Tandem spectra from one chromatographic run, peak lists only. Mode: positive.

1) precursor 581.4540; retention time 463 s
strong (>30%): 313.2114 314.2142
medium (5-30%): 75.9518 181.1014 199.1709 202.7767 222.1389 251.2479 259.0397 277.1429 314.0785 325.2269 435.2653 449.1880 463.2519 485.2995 513.3376 557.3330 563.5099 578.3518 579.3869 579.8077

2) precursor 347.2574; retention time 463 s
strong (>30%): 347.2556
medium (5-30%): 345.2388
weak (<5%): 118.0882 163.0614 213.8554 227.1054 227.9340 255.1115 269.9015 279.1112 279.7400 280.1263 283.8528 289.1553 301.2078 305.1137 311.0875 328.2809 329.0784 338.7230 344.9306 345.2819

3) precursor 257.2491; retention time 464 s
strong (>30%): 80.9452 98.1017 101.0590 117.0898 135.0490 139.1152 207.8300 219.2119 257.2455
medium (5-30%): 135.1207 165.1674 179.0689
weak (<5%): 252.7360

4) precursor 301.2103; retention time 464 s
strong (>30%): 301.2146
medium (5-30%): 101.0450 149.1347 152.9578 184.2217 241.2449 246.1913 258.1564 267.0903 299.1462

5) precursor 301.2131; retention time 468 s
strong (>30%): 258.2511 301.2102
medium (5-30%): 85.9536 103.0777 109.1008 115.0539 135.0003 138.1356 217.0220 222.2278 240.2348 240.2401 257.2466 259.2470 275.2597 276.2622 277.2679 281.9312
weak (<5%): 111.1195 233.2165 252.0940 260.2486

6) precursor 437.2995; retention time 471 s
strong (>30%): 437.2984
weak (<5%): 140.8955 205.2015 227.1958 243.2367 263.8508 301.2166 302.2489 307.1161 324.2725 325.2050 344.6646 360.8457 369.1967 370.1985 371.3252 387.2364 399.3249 430.5282 434.3546 435.2898 435.3357

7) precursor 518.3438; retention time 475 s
strong (>30%): 179.0661 515.3752 516.3411 518.3465
medium (5-30%): 113.9083 123.8913 184.1055 233.1436 250.1449 267.1650 300.1935 306.1818 368.2899 392.4698 399.2929 400.2679 409.0920 422.1733 457.3337 477.9048 507.8661 516.3771

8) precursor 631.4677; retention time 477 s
strong (>30%): 327.2242 629.5096 631.4687
medium (5-30%): 107.0865 121.0280 173.0896 195.0658 253.0680 305.2455 328.2292 345.2444 353.2934 511.4085 543.2932 545.3827 557.0546 597.3876 598.4339 628.4571 628.5927 629.3943 629.4326

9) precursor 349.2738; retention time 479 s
strong (>30%): 349.2697
medium (5-30%): 98.8819 183.9542 212.7594 257.2552 305.2701 306.2374 347.1716 347.2560 347.3113
weak (<5%): 162.0717 254.9207 301.1218 309.3557 329.3202 330.9619 346.8182

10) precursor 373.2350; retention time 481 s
strong (>30%): 327.2319 371.1559 371.1969 373.2328
medium (5-30%): 77.0187 121.1025 265.2585 282.9912 296.8541 335.2588 341.2987 341.9057 355.2976 371.2643
weak (<5%): 214.7699

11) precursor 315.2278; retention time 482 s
strong (>30%): 272.2629 315.2261
medium (5-30%): 74.8766 131.0907 188.1427 230.8908 236.2441 261.2317 266.2123 271.2367 274.1684 277.2153 289.2732 313.2656 313.2989 313.3235
weak (<5%): 213.0408 312.6932

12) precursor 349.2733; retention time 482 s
strong (>30%): 349.2707
medium (5-30%): 181.1251 217.1536 228.9804 247.9741 272.9636 279.1605 292.8759 305.1201 305.2480 308.9073 323.1832 325.8758 345.2368 347.1476 347.1773 347.2273 347.2439 347.2535
weak (<5%): 309.1802

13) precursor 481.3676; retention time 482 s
strong (>30%): 481.3637
medium (5-30%): 226.9430 237.0800 245.1894 249.1351 280.1457 288.2721 292.9270 309.0367 331.1968 380.3142 382.3080 398.3264 418.3903 436.9395 477.9824 478.5569 479.2407 479.3493 479.8509
weak (<5%): 74.9213 344.8597

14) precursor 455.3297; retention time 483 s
strong (>30%): 107.0844 109.0957 115.1130 173.1440 173.1491 185.1382 204.8762 214.1519 215.1492 231.2000 233.1686 272.2013 289.2271 291.2229 297.2416 375.3586 387.2452 389.8320 404.2471 429.2557 452.1973 455.3297

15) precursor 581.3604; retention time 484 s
strong (>30%): 581.3570
medium (5-30%): 128.9551 213.1135 232.1385 238.1630 249.8425 297.2725 298.3510 311.2965 315.2272 327.2324 328.2953 353.2334 370.4161 395.2975 470.4326 543.5295 562.8147 578.4418 578.8679 579.5026 579.6966

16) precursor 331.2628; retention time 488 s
strong (>30%): 151.1440 273.8819 312.2430 314.2897 315.2607
medium (5-30%): 113.9995 116.0229

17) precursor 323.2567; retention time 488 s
strong (>30%): 261.8852 323.2549
medium (5-30%): 275.1944 319.7505 321.1328 321.6752
weak (<5%): 302.1013 314.1873

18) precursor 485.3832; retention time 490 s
strong (>30%): 485.3823
weak (<5%): 226.9523 273.1712 305.0441 311.2953 319.1568 336.1052 350.7097 352.8973 353.2451 360.7094 397.8902 400.9530 404.7359 406.4114 421.3108 429.2858 452.3545 455.1781 465.2887 483.1314 483.8185

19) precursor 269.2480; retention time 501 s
strong (>30%): 91.0514 93.0737 103.0755 205.1930 210.8068 223.2099 251.2347 269.2476
medium (5-30%): 158.9045 205.2152 267.1450

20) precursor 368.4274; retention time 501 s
strong (>30%): 368.4274
medium (5-30%): 92.8761 299.1971 305.7738 357.9545 366.1343 366.8773
weak (<5%): 196.0676 354.0266 363.1584 364.9090

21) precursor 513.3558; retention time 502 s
strong (>30%): 297.2168 355.2644 513.3544
medium (5-30%): 124.0418 140.8929 171.1130 176.0293 201.1246 211.0961 226.1132 235.1319 298.2117 340.2331 371.2613 379.7827 397.2706 405.0797 415.2776 465.2279 510.3320 510.8501 511.4045

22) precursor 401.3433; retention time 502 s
strong (>30%): 175.1090 235.0861 255.2349 330.2453 335.1931 383.3321 399.2007 399.3204

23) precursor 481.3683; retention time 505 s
strong (>30%): 479.3352 481.3626
medium (5-30%): 131.0291 184.8864 258.9720 263.2267 271.2755 311.2730 343.2243 367.2550 367.3236 368.9848 370.7149 383.3244 392.2485 414.2846 478.3633 478.4002 479.0229 479.1884 479.2887 479.3667

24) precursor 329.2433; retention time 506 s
strong (>30%): 204.1246 329.2422
medium (5-30%): 132.1546 133.0852 134.9260 258.8052 263.1199 264.1314 286.2919 288.9819 303.2870 327.2063 327.3755
weak (<5%): 216.0901

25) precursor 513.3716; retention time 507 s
strong (>30%): 173.1528 214.1527 243.1748 257.2501 259.2668 290.2354 297.2141 487.3234
medium (5-30%): 133.0853 139.0680 167.0706 175.1354 226.9421 231.1929 271.1909 272.1935 371.2671 445.3167 470.3463 481.3389 511.1743 511.3220

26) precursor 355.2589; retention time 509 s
strong (>30%): 295.1527 325.7795 331.3021 353.2602 355.2610
medium (5-30%): 113.0983 131.0932 142.1670 177.1405 196.1795 275.2708 295.2754 309.3278 313.2881 313.2995 313.3109 332.3140 353.3051 353.3500
weak (<5%): 105.8463

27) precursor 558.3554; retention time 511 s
strong (>30%): 524.3607 524.8645
medium (5-30%): 139.0755 235.1267 351.2138 420.8992 445.3727 491.2359 492.2349 493.2289 503.3226 523.3651 524.4821 525.3651 525.8138 525.8633 531.3735 535.3494 554.8746 555.3482 555.3845 555.4561

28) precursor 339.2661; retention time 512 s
strong (>30%): 255.8850 339.2642
medium (5-30%): 121.1029 156.1449 166.8731 181.1231 211.1749 254.2353 270.9624 271.1586 282.2794 304.3047 321.3158 337.0991
weak (<5%): 143.1133

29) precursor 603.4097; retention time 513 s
strong (>30%): 603.4105
medium (5-30%): 78.9858 81.9620 167.0710 193.0423 226.9562 302.7787 359.2183 430.9167 465.3622 564.5408 568.5628 591.7834 600.3599 600.4233 601.4600 601.7505 601.8579

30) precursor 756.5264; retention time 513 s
strong (>30%): 386.2535 663.3672 708.4333 729.4750 737.7725 756.5278
medium (5-30%): 289.0608 299.1946 359.2258 531.1070 543.3453 563.3781 615.3158 620.3915 692.7455 693.0966 704.8251 709.4137 753.6139 754.0306 754.1548 754.5430

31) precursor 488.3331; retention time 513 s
strong (>30%): 488.3334
medium (5-30%): 226.9526 351.1800 352.9015 354.8896 355.2491 469.3724 477.3399 479.7825 481.6807 482.8433 485.3572 486.3484 486.7874

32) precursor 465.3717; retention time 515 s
strong (>30%): 158.9547 463.3512 465.3701
medium (5-30%): 210.1109 219.1023 240.8208 257.7976 277.2382 318.0370 329.1388 329.1821 334.9924 395.2694 416.9297 448.4421 461.4746 462.0305 462.4449 463.2985
weak (<5%): 284.0868

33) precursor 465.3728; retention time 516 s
strong (>30%): 130.9991 135.0021 218.9811 251.2341 259.1730 370.8326 395.1183 423.2599 459.9486 463.3568 463.7553
medium (5-30%): 373.6666

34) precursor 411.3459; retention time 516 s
strong (>30%): 189.1673 411.3447
medium (5-30%): 135.1177 206.8947 207.0120 216.9858 282.1673 296.9183 299.1895 301.1481 343.2494 356.0434 357.9575 369.3586 371.3733 391.3570 399.0168 408.3378 409.3076
weak (<5%): 169.0218

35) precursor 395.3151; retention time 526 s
strong (>30%): 395.3159
medium (5-30%): 133.0307 158.9655 201.1819 225.2262 226.9500 326.1827 327.2224 393.2007 393.2323 393.3073
weak (<5%): 134.9753 386.4380

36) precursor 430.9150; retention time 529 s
strong (>30%): 226.9527
medium (5-30%): 90.9814 134.0516 142.0839 158.9638 227.9469 294.9350 296.2580 296.9470 307.1821 319.2563 361.2804 362.9221 423.1143 428.2596 428.4532 429.2775 429.3248 429.3732
weak (<5%): 184.8894 285.9893 293.0398

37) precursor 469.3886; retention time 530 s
strong (>30%): 469.3855
medium (5-30%): 466.3823
weak (<5%): 128.9552 194.9853 197.0752 221.9816 237.2151 265.9691 269.3130 307.3564 307.6741 364.2636 367.1295 408.8544 422.3203 425.3360 460.9199 462.1128 463.7443 466.7881 467.3770 467.8036

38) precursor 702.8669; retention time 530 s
strong (>30%): 158.9653 159.9653 193.1996 226.9493 243.0224 362.9200 430.9102 498.8953 566.8807 634.8871 657.7190 685.0914
medium (5-30%): 90.9756 228.9626 244.0349 451.2122 499.8891 503.1517 669.2692 674.4331 682.4216 685.5760

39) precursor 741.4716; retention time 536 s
strong (>30%): 741.4689
medium (5-30%): 185.1275 234.9094 272.1982 326.8182 391.2089 393.2349 447.3100 570.8611 608.7611 687.0097 707.4736 717.9195 720.7647 721.1174 733.3546 738.0992 738.4819 738.5888 738.9977 739.4197 739.5889

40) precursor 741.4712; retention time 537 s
strong (>30%): 738.5923 739.5088 741.4641
medium (5-30%): 170.1227 226.9583 238.8610 272.1983 495.3340 516.3582 536.2742 576.8973 608.8748 641.8297 714.7928 719.4884 721.1069 723.6692 726.4720 734.9780 738.4821 739.5907 739.6057

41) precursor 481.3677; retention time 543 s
strong (>30%): 365.2703 441.2993 481.3653
medium (5-30%): 135.0580 172.1822 251.7684 286.1978 366.2762 367.2896 383.7768 388.9525 398.3148 407.2939 416.3210 423.3185 425.2332 428.8650 437.4933 478.3259 479.3195 479.3544
weak (<5%): 261.7726

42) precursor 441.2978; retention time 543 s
strong (>30%): 178.8929 203.1763 242.2193 303.1870 326.8793 327.2248 333.3412 340.3215 357.1760 438.2888 438.4872 438.5164 439.1976 439.2727 439.4994 441.2999
medium (5-30%): 315.1548 395.2502 425.3769 426.2435 439.3186 439.3562

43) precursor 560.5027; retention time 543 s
strong (>30%): 558.3666 560.5062
medium (5-30%): 79.0883 286.0093 289.2429 297.2967 337.1712 350.2288 391.2482 422.8725 430.9159 435.9586 475.3191 515.2731 515.4177 523.2870 523.3325 529.3873 554.7839 557.4618 558.4791 558.5406

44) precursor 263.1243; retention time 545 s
strong (>30%): 263.1271
medium (5-30%): 107.1279 183.8438 195.1301 223.0983 225.8775 242.8645 248.1252 252.8786 253.0401 255.0799 261.1154 261.1417

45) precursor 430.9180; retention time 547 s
strong (>30%): 226.9507
medium (5-30%): 135.1203 158.9654 214.0004 217.9755 227.9544 292.9438 293.3630 294.9417 295.2614 320.8473 333.2790 361.0489 362.9336 390.3703 413.3774 428.2711 428.3077 428.3658 428.7099 429.2437 429.3279

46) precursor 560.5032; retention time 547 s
strong (>30%): 560.5011
medium (5-30%): 226.9579 252.8271 264.2285 270.9711 282.2783 294.9640 305.1790 333.1954 362.9385 422.9006 458.2183 491.3736 495.4084 512.0157 551.9460 557.4054 557.4724 557.4825 558.3141 558.3957 558.5103

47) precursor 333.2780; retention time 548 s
strong (>30%): 132.8993 165.9430 205.1126 252.7702 277.1655 292.1983 331.2061 331.2438

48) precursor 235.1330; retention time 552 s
strong (>30%): 98.8795 177.0919 181.0817 199.8707 210.8872 212.9007 233.0757 233.1516

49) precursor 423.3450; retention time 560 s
strong (>30%): 108.9686 216.9214 217.9750 218.9163 226.9544 279.1598 352.8098 385.2429 404.1938 413.9918 421.2396 421.3465

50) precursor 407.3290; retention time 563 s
strong (>30%): 407.3255
medium (5-30%): 269.1428 271.0497 290.1843 382.2369 403.4908 405.1877 405.2357

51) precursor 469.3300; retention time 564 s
strong (>30%): 466.3729 467.3841 469.3264
medium (5-30%): 275.1947 319.0074 352.3329 362.3063 363.4285 364.0890 368.7713 369.0427 391.1894 403.2278 414.7228 447.4870 462.2584 466.2896 466.3326 467.2046 467.4206 467.5324 467.8251

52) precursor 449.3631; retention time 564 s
strong (>30%): 447.2820 449.3600
medium (5-30%): 178.9911 187.1751 226.9429 228.2765 243.9479 259.0236 264.9413 269.2217 331.2589 350.8145 352.8076 370.8074 376.8528 410.8450 420.8983 442.2523 446.2711 446.3173 447.2134 447.3489

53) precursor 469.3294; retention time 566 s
strong (>30%): 469.3302
medium (5-30%): 268.9700 425.1798 455.3858 466.3658 467.2437 467.2920 467.3814 467.4244
weak (<5%): 334.1010

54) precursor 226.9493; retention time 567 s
strong (>30%): 139.1100 158.9616
medium (5-30%): 144.9590 158.0300 159.1026 159.1604 159.9724 166.9751 197.1047 210.0877 212.1061 225.1413

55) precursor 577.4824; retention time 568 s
strong (>30%): 577.4779
medium (5-30%): 142.9367 202.2383 259.2444 262.2300 302.8751 327.3004 371.1598 419.2744 421.3676 467.3943 469.8415 493.1169 541.5224 573.8845 574.3136 574.4042 574.4424 574.5065 575.2346 575.4280 575.4783

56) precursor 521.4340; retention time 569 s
strong (>30%): 184.8920 295.2499 362.9048 519.4015 521.4311
medium (5-30%): 173.1525 237.2242 249.1823 252.8749 296.2475 319.0036 336.1596 388.8739 397.2430 420.8857 463.2856 465.2068 476.1178 500.3606 518.3225 519.4695

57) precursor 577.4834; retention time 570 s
strong (>30%): 577.4810
medium (5-30%): 170.9595 296.2954 342.2971 345.7956 395.2778 447.8993 476.2480 498.3325 532.3449 533.7648 539.3200 556.5197 558.0702 561.4794 574.3804 574.4185 575.1486 575.2631 575.4134 575.4828 575.8265

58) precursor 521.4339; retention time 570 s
strong (>30%): 521.4330
medium (5-30%): 184.8838 198.1131 249.1778 249.1942 272.7040 295.2378 362.3514 386.8553 388.8503 429.8092 430.9157 438.3971 441.3984 447.2971 451.1231 504.4916 517.0319 518.4584 519.3788 519.4105 519.4728

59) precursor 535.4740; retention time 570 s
strong (>30%): 109.0999 160.1087 252.8876 363.9216 391.0946 400.9885 465.4085 469.3381 473.4073 483.0347 490.2747 493.1434 498.8792 532.0373 532.3036 533.2408 533.3419 533.3817 533.4200 533.4554 533.5258 533.8660

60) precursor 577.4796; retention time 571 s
strong (>30%): 577.4800
medium (5-30%): 164.9245 282.2838 325.2874 363.1895 414.1637 440.1370 445.3592 447.8997 466.3541 484.9925 507.1510 507.2944 573.8420 574.1472 574.3046 574.4525 574.5120 575.3818 575.3998 575.4738 575.5120

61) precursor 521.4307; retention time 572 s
strong (>30%): 521.4314
medium (5-30%): 226.9493 249.0852 249.1793 250.1134 252.1699 292.1104 295.2411 317.9064 346.6662 389.2629 409.1623 409.2208 437.1815 451.2504 453.2948 504.4564 505.3150 506.7694 515.3005 518.3819 519.4655

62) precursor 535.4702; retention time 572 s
strong (>30%): 533.4160 535.4674
medium (5-30%): 169.1041 226.9523 227.9579 238.2924 264.9251 451.0728 464.9583 469.3287 470.3404 491.2629 495.2632 520.4911 523.5014 531.5789 532.3795 532.4124 533.2693 533.3402 533.4619 533.8021

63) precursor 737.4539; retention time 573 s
strong (>30%): 669.4604 669.9669 670.4666
medium (5-30%): 158.9569 228.9570 340.3626 361.2469 430.9237 444.2768 603.5437 667.5260 668.4416 669.6771 670.9556 671.4810 705.4542 705.4965 706.3901 733.5231 734.4750 734.9702 735.5242

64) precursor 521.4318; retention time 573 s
strong (>30%): 301.1464 341.7888 428.0419 521.4297
medium (5-30%): 131.0842 216.9255 249.1735 270.3139 282.2726 295.2385 317.8947 339.1373 453.2700 456.8618 480.2928 504.4883 518.2920 518.4279 518.4608 519.3619 519.3974 519.4540

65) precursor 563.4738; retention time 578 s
strong (>30%): 226.9586 281.2974 294.9398 362.9257 430.9121 563.4698
medium (5-30%): 282.2806 293.1762 300.2867 308.3030 310.3122 349.1908 363.9221 426.1207 471.3749 495.3963 522.3865 547.5422 560.3583 561.2397 561.4214 561.4532

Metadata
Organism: Homo sapiens
Acquired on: maXis
Preparation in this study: Skin swabs extracted in 50% ethanol, analysed by LC-MS/MS on a Bruker maXis qTOF.
Time: day 5
Material: facial skin swab
Dataset: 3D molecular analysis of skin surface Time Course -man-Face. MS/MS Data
